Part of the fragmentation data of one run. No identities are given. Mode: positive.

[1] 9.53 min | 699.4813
"m/z (Th)","abundance [%]"
"699.4786","100"
"603.5445","10"
"602.5247","8"
"601.5178","13"
"599.5069","15"
"576.5106","4"
"575.5030","10"
"339.2877","3"
"306.2775","4"
"265.2521","7"

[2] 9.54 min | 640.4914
"m/z (Th)","abundance [%]"
"640.4913","100"
"345.2642","3"
"344.2521","16"
"320.2307","2"
"319.2242","6"

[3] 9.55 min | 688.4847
"m/z (Th)","abundance [%]"
"688.4776","70"
"685.4661","61"
"679.4656","45"
"621.4261","40"
"563.3762","67"
"505.3371","70"
"447.2896","100"
"409.2526","47"
"389.2492","50"
"353.2249","38"
"339.2843","65"
"304.2682","47"
"282.2751","40"
"227.1312","46"
"175.1308","46"
"157.1299","43"
"117.0921","41"

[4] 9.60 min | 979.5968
"m/z (Th)","abundance [%]"
"979.5959","100"
"700.3585","1"
"699.3582","2"
"575.5031","1"
"354.2712","1"
"353.2661","1"
"306.2782","1"
"282.2768","1"
"262.2256","1"
"261.2201","1"

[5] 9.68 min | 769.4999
"m/z (Th)","abundance [%]"
"769.5035","5"
"756.5562","13"
"734.4879","3"
"733.4797","7"
"632.5672","6"
"631.5659","11"
"598.4996","7"
"597.4824","14"
"577.5142","5"
"339.2868","4"
"338.2770","24"
"337.2736","80"
"337.2109","3"
"336.2617","12"
"335.2588","56"
"317.2504","4"
"261.2211","8"
"243.2099","5"
"195.0036","8"
"184.0734","100"
"149.1320","3"
"109.1026","4"
"95.0863","3"

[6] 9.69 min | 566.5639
"m/z (Th)","abundance [%]"
"566.5626","100"
"564.5508","5"
"549.5316","2"
"548.5455","3"
"440.4622","2"
"366.3756","8"
"327.3429","2"
"310.3134","4"
"283.2840","2"
"282.2816","5"
"255.2437","2"
"185.1729","9"
"184.1691","62"
"175.1401","2"
"173.1321","2"
"157.0987","2"
"145.1062","2"

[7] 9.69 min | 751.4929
"m/z (Th)","abundance [%]"
"751.4936","8"
"747.8549","4"
"734.4863","4"
"733.4845","12"
"607.5569","6"
"579.5330","8"
"578.5211","41"
"577.5191","100"
"342.2972","8"
"340.2904","4"
"339.2898","9"
"338.2741","20"
"337.2744","62"
"336.2612","11"
"335.2575","45"
"324.2859","3"
"321.2589","7"
"320.2568","49"
"317.2463","9"
"313.2695","8"
"307.2864","16"
"306.2787","88"
"306.2379","6"
"265.2505","10"
"261.2195","6"
"243.2115","8"
"240.2423","3"
"239.2400","6"
"184.0715","22"
"163.1483","5"
"155.0107","7"
"149.1312","7"
"123.1155","5"
"121.1007","8"
"109.0993","6"
"95.0887","10"

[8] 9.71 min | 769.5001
"m/z (Th)","abundance [%]"
"769.5064","13"
"767.4810","5"
"756.5542","9"
"751.4932","3"
"734.4801","4"
"733.4714","6"
"633.5818","3"
"632.5648","13"
"631.5672","33"
"599.4984","6"
"598.4899","11"
"597.4883","24"
"578.5186","7"
"577.5205","13"
"505.4422","3"
"339.2702","5"
"338.2789","25"
"337.2726","100"
"336.2596","22"
"335.2579","77"
"317.2496","7"
"306.2792","4"
"263.2368","5"
"261.2221","14"
"243.2116","6"
"195.0033","44"
"184.0721","90"
"161.1338","4"
"155.0110","5"
"151.1484","4"
"149.1285","4"
"147.1199","5"
"145.1003","3"
"137.1300","5"
"135.1138","3"
"123.1162","5"

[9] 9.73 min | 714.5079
"m/z (Th)","abundance [%]"
"711.4232","8"
"577.5180","9"
"576.5070","10"
"575.5030","35"
"575.4522","3"
"505.3323","4"
"447.2951","4"
"389.2505","3"
"335.2631","4"
"314.2783","10"
"313.2731","42"
"306.2735","3"
"305.2656","24"
"304.2634","100"
"284.2884","3"
"283.2834","24"
"282.2785","95"
"239.2341","4"
"117.0902","3"
"109.1023","5"

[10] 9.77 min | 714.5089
"m/z (Th)","abundance [%]"
"577.5189","7"
"576.5086","5"
"575.5013","17"
"335.2607","3"
"314.2752","11"
"313.2748","35"
"306.2760","5"
"305.2676","20"
"304.2632","100"
"283.2817","18"
"282.2793","70"

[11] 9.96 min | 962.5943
"m/z (Th)","abundance [%]"
"962.5891","100"
"958.6195","1"
"799.5306","2"
"766.4664","1"
"765.4538","2"
"684.3627","2"
"683.3583","5"
"682.3532","1"
"681.3430","5"
"617.5105","1"
"354.2693","1"
"353.2697","5"
"337.2697","2"
"335.2604","2"
"262.2229","3"
"261.2214","7"
"243.2142","1"
"178.0561","1"
"177.0541","7"
"145.0288","2"

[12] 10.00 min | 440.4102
"m/z (Th)","abundance [%]"
"440.4076","8"
"408.4096","3"
"407.4099","18"
"406.4059","37"
"406.3409","3"
"394.4049","4"
"353.3256","8"
"352.3214","26"
"351.3375","4"
"350.3449","10"
"348.3244","5"
"325.3286","25"
"324.3251","100"
"322.3097","6"
"155.1288","3"
"154.1247","4"
"139.1124","17"

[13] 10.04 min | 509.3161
"m/z (Th)","abundance [%]"
"509.3142","100"
"507.3280","22"
"506.5663","17"

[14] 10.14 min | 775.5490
"m/z (Th)","abundance [%]"
"773.5197","8"
"772.5175","25"
"738.5026","8"
"737.5005","10"
"680.4587","6"
"679.4663","17"
"632.5677","32"
"631.5661","39"
"631.5020","7"
"621.4174","19"
"605.5472","6"
"603.5370","10"
"578.5220","17"
"577.5175","10"
"563.3773","27"
"561.3538","7"
"506.3371","9"
"505.3350","13"
"503.3178","7"
"473.2298","13"
"459.2495","32"
"455.2189","15"
"447.2916","16"
"389.2494","21"
"331.2078","9"
"313.2007","8"
"306.2812","13"
"197.0103","9"
"195.0026","78"
"184.0728","100"
"175.1311","15"
"157.1227","8"
"157.1044","14"
"117.0907","14"
"115.0770","9"
"99.0818","6"

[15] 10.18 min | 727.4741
"m/z (Th)","abundance [%]"
"727.4736","100"
"725.4528","6"
"629.5470","5"
"601.5112","7"
"553.5072","8"
"552.5027","26"
"551.4999","7"
"335.2607","10"
"321.2637","11"
"320.2583","85"
"313.2727","25"
"282.2776","7"
"239.2362","7"
"184.0715","11"
"121.1005","5"
"118.0886","5"

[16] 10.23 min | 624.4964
"m/z (Th)","abundance [%]"
"622.0294","100"
"558.0170","4"
"540.0070","11"
"477.9897","4"

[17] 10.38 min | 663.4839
"m/z (Th)","abundance [%]"
"661.4628","3"
"178.0568","10"
"177.0541","100"
"145.0281","14"

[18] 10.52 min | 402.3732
"m/z (Th)","abundance [%]"
"402.3730","100"
"151.0950","6"
"150.0909","87"
"133.0852","9"
"132.0799","11"
"107.0868","3"
"105.0703","3"

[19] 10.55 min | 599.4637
"m/z (Th)","abundance [%]"
"599.4647","100"
"597.4456","6"
"596.4472","3"
"322.2432","3"
"321.2407","25"
"319.2310","4"
"163.0395","3"

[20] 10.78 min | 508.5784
"m/z (Th)","abundance [%]"
"508.5802","100"
"506.5673","7"
"506.5268","4"
"254.2464","3"
"189.0061","3"

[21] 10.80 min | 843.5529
"m/z (Th)","abundance [%]"
"843.5541","100"
"840.6471","5"
"765.4920","4"
"707.4570","4"
"649.4128","4"
"591.3712","5"
"533.3289","4"
"475.2822","5"
"258.1688","4"
"184.0715","21"
"157.1195","3"
"87.0426","4"

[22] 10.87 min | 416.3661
"m/z (Th)","abundance [%]"
"416.3647","41"
"191.1065","32"
"177.0918","7"
"163.0748","9"
"152.0782","9"
"151.0749","100"
"150.0680","59"
"149.0956","4"
"135.0812","4"
"122.0694","4"

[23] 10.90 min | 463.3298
"m/z (Th)","abundance [%]"
"463.3314","25"
"363.2063","6"
"352.2097","16"
"351.2076","42"
"350.1961","14"
"253.0933","6"
"252.0855","17"
"251.0810","100"
"240.0778","5"
"239.0846","15"
"189.0062","5"
"95.0878","6"

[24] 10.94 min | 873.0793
"m/z (Th)","abundance [%]"
"873.0768","100"
"870.7336","2"
"870.5878","1"
"850.0739","2"
"849.5668","2"
"823.5433","1"
"765.4865","3"
"707.4572","4"
"649.4127","3"
"599.5109","2"
"596.4733","3"
"595.4653","5"
"594.4593","2"
"593.4531","3"
"592.3823","2"
"591.3684","4"
"575.5038","2"
"533.3248","3"
"521.4482","2"
"475.2851","5"
"417.2461","4"
"200.1169","3"
"99.0820","2"

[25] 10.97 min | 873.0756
"m/z (Th)","abundance [%]"
"873.0770","100"
"871.0944","2"
"870.5945","4"
"765.4954","3"
"707.4669","2"
"649.4205","2"
"597.4809","4"
"596.4805","3"
"595.4736","6"
"593.4525","4"
"592.3607","2"
"591.3719","3"
"533.3316","4"
"475.2822","3"
"417.2433","3"
"261.2202","3"
"259.2053","3"
"229.1432","2"
"203.1293","2"
"133.0986","2"
"87.0444","4"

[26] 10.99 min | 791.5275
"m/z (Th)","abundance [%]"
"791.5291","100"
"788.6111","4"
"615.4915","6"
"536.2904","5"
"535.2799","8"
"512.2872","3"
"511.2918","8"
"184.0739","19"

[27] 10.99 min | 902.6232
"m/z (Th)","abundance [%]"
"902.6222","100"
"679.4645","2"
"621.4232","3"
"563.3683","4"
"505.3323","2"
"447.2917","2"
"389.2478","2"
"175.1341","4"

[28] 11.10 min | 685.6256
"m/z (Th)","abundance [%]"
"683.4312","3"
"669.6206","4"
"668.6165","13"
"667.6142","22"
"626.3810","4"
"625.3855","10"
"570.3176","5"
"569.3187","14"
"514.2618","5"
"513.2587","22"
"457.1938","5"
"404.3741","6"
"403.3680","22"
"402.3520","12"
"401.3510","28"
"388.3500","5"
"387.3452","35"
"386.3428","100"
"385.3285","16"
"384.3255","68"
"355.2971","9"
"105.0712","15"

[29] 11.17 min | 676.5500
"m/z (Th)","abundance [%]"
"676.5520","100"
"658.5450","4"
"634.5369","5"
"575.5070","6"
"396.3042","5"
"340.2884","6"
"338.2791","4"
"337.2770","17"
"322.2725","8"
"280.2633","5"
"263.2350","17"
"165.1292","4"
"142.1585","4"

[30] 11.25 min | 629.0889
"m/z (Th)","abundance [%]"
"629.5649","8"
"629.4280","71"
"629.0934","100"
"628.7560","98"
"628.4141","19"
"628.0699","12"

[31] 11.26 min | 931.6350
"m/z (Th)","abundance [%]"
"931.6304","100"
"929.1378","4"
"928.6385","2"
"928.1390","2"
"908.5994","2"
"824.5411","2"
"823.5465","3"
"765.4934","2"
"707.4476","3"
"591.3618","3"
"533.3317","5"
"475.2863","2"
"417.2498","2"
"200.1223","2"
"157.1219","2"
"117.0899","2"
"115.0765","3"
"99.0826","2"
"87.0442","2"

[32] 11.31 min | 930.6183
"m/z (Th)","abundance [%]"
"930.6188","100"
"928.6467","2"
"928.1403","4"
"881.5746","2"
"823.5355","2"
"765.4955","1"
"707.4657","2"
"649.4181","2"
"591.3807","2"
"533.3399","2"
"475.2835","2"
"417.2426","1"
"200.1222","3"
"157.1216","2"
"87.0447","3"

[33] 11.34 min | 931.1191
"m/z (Th)","abundance [%]"
"931.1181","100"
"928.6857","3"
"928.6210","3"
"881.5898","2"
"864.6385","3"
"823.5387","4"
"765.4915","3"
"707.4616","3"
"649.4187","4"
"592.3824","2"
"591.3751","2"
"475.2872","4"
"417.2483","2"
"337.1633","2"

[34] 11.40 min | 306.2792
"m/z (Th)","abundance [%]"
"306.2793","100"
"304.2993","4"
"98.0614","10"

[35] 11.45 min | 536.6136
"m/z (Th)","abundance [%]"
"536.6124","100"
"299.3057","2"
"285.3333","2"
"285.2924","3"
"284.2961","10"
"283.2809","2"
"282.2764","7"
"256.2613","6"

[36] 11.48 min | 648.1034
"m/z (Th)","abundance [%]"
"648.1056","100"
"621.4403","5"
"279.2461","4"
"177.0548","4"

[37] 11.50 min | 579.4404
"m/z (Th)","abundance [%]"
"579.4397","100"
"301.2097","7"

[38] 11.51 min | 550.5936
"m/z (Th)","abundance [%]"
"550.5933","100"
"548.6093","5"
"548.5648","3"
"284.2922","4"
"256.2662","4"

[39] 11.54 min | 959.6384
"m/z (Th)","abundance [%]"
"959.6368","100"
"591.3684","7"
"200.1208","5"

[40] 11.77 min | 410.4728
"m/z (Th)","abundance [%]"
"410.4732","100"

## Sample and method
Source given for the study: food metagenome
MS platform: maXis
Preparation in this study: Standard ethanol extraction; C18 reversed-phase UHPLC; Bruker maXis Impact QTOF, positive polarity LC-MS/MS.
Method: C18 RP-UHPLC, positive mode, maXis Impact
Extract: ethanol
Material: oat
Dataset: GFOP - Food - Plate11 grain nut
Repository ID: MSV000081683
